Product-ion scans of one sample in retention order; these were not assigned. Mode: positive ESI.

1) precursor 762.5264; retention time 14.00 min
strong (>30%): 439.201 495.267 496.272 551.330 552.333 607.382 663.454 664.460 725.375
medium (5-30%): 94.067 100.074 102.128 383.140 500.399 508.119 553.341 608.386 609.400 663.688 665.459 726.369 760.374 760.441 760.614 762.521

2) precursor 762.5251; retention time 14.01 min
strong (>30%): 495.264 551.325 663.446 664.455
medium (5-30%): 100.074 102.129 214.133 383.136 439.200 440.205 496.269 497.276 500.376 552.334 607.386 608.362 608.398 665.459 725.370 726.384 760.591
weak (<5%): 236.153 665.398 666.487 762.519

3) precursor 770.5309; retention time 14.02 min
strong (>30%): 108.080 109.075
medium (5-30%): 107.073 236.145 272.184 439.187 495.262 496.268 502.396 551.321 607.389 663.439 664.455 725.367 726.380 727.370 728.372 730.391 766.501 766.648 767.515 767.644 768.395 768.519 768.662 770.529

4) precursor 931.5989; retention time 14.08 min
strong (>30%): 565.247 593.277 653.297 931.596
medium (5-30%): 503.245 504.242 521.258 566.245 566.280 567.247 594.282 595.282 606.243 607.253 608.254 654.298 800.552 844.549 885.554 886.549 887.566 929.608
weak (<5%): 202.123 213.109 266.181 520.245 522.258 548.235 567.283 596.299 652.281 652.323 655.308 656.310 799.547 928.592

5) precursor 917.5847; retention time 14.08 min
strong (>30%): 579.261 639.285 917.582
medium (5-30%): 480.245 503.241 504.254 522.259 551.266 552.273 553.274 565.245 566.246 577.288 580.269 581.256 606.249 607.256 608.262 640.290 885.556 886.574 915.607
weak (<5%): 477.275 479.253 481.260 521.254 535.269 638.291 745.496 799.546 830.569 859.556 887.570 914.637 914.698 915.198

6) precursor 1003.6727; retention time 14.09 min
strong (>30%): 1000.707 1001.714 1003.670
medium (5-30%): 219.167 331.119 333.134 337.129 337.197 345.082 359.106 377.123 378.129 397.135 416.173 434.194 451.196 507.276 591.278 607.239 608.248 659.368 869.588 884.651 887.582 899.713 943.640 944.661 999.712 1001.626

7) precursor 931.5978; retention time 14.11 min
strong (>30%): 593.277 653.298 931.596
medium (5-30%): 503.246 504.242 547.231 565.250 566.250 566.288 594.283 606.250 607.254 608.262 652.289 654.298 799.550 885.557
weak (<5%): 304.141 491.240 521.255 522.264 523.255 563.227 567.237 567.289 579.242 595.291 600.814 609.272 651.313 801.551 843.548 844.564 887.546 929.551 929.617

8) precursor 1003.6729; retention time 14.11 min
strong (>30%): 349.127 377.125 1000.706 1001.715 1003.675
medium (5-30%): 303.129 319.121 331.122 333.131 337.130 345.193 359.115 360.130 378.131 388.175 395.138 396.134 451.189 592.268 773.515 828.572 837.476 851.493 869.561 870.585 941.682 942.698 943.652 944.671 946.671 998.694

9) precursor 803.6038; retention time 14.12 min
strong (>30%): 146.118 803.606
medium (5-30%): 136.114 143.120 230.127 273.184 293.106 351.222 508.007 800.644 801.499 802.072
weak (<5%): 801.645

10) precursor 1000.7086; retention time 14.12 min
strong (>30%): 331.116 377.122 943.656 997.724 998.706 1000.706
medium (5-30%): 197.116 239.114 259.130 303.124 333.138 337.129 359.023 359.114 360.108 370.156 370.216 377.179 378.130 395.137 422.226 432.168 434.185 451.198 575.227 869.555 885.574 891.542 937.692 940.701 941.687 945.674 996.595 998.595

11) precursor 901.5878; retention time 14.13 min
strong (>30%): 623.288 901.580
medium (5-30%): 286.261 293.096 339.103 463.290 531.229 535.236 550.263 561.296 563.261 564.276 575.281 591.262 592.264 605.263 607.258 608.261 609.260 620.288 620.860 621.305 622.280 624.286 625.295 768.463 837.473 838.476 869.569 898.788 899.601
weak (<5%): 395.160 565.264 843.608 870.566 897.750

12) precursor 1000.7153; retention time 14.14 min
strong (>30%): 377.124 837.475 937.685 940.688 943.641 998.689 1000.704
medium (5-30%): 268.048 276.135 285.104 303.136 315.125 326.178 341.104 349.140 359.121 387.174 388.179 395.134 433.186 434.176 451.196 492.249 591.250 607.275 831.518 832.523 838.470 887.567 888.574 891.537 938.648 944.656 945.653 997.697 998.587

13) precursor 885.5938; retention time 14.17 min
strong (>30%): 547.268 606.285 607.291 608.276 609.272 610.271 885.588
medium (5-30%): 217.086 235.095 261.074 307.079 440.196 515.240 531.241 536.245 537.404 548.272 549.249 550.248 551.250 558.227 559.226 562.295 576.253 577.272 578.247 583.253 591.258 592.256 593.245 611.277 662.939 775.524
weak (<5%): 508.126 563.263 575.266

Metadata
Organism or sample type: Cyanobacteria
Mass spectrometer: maXis
Preparation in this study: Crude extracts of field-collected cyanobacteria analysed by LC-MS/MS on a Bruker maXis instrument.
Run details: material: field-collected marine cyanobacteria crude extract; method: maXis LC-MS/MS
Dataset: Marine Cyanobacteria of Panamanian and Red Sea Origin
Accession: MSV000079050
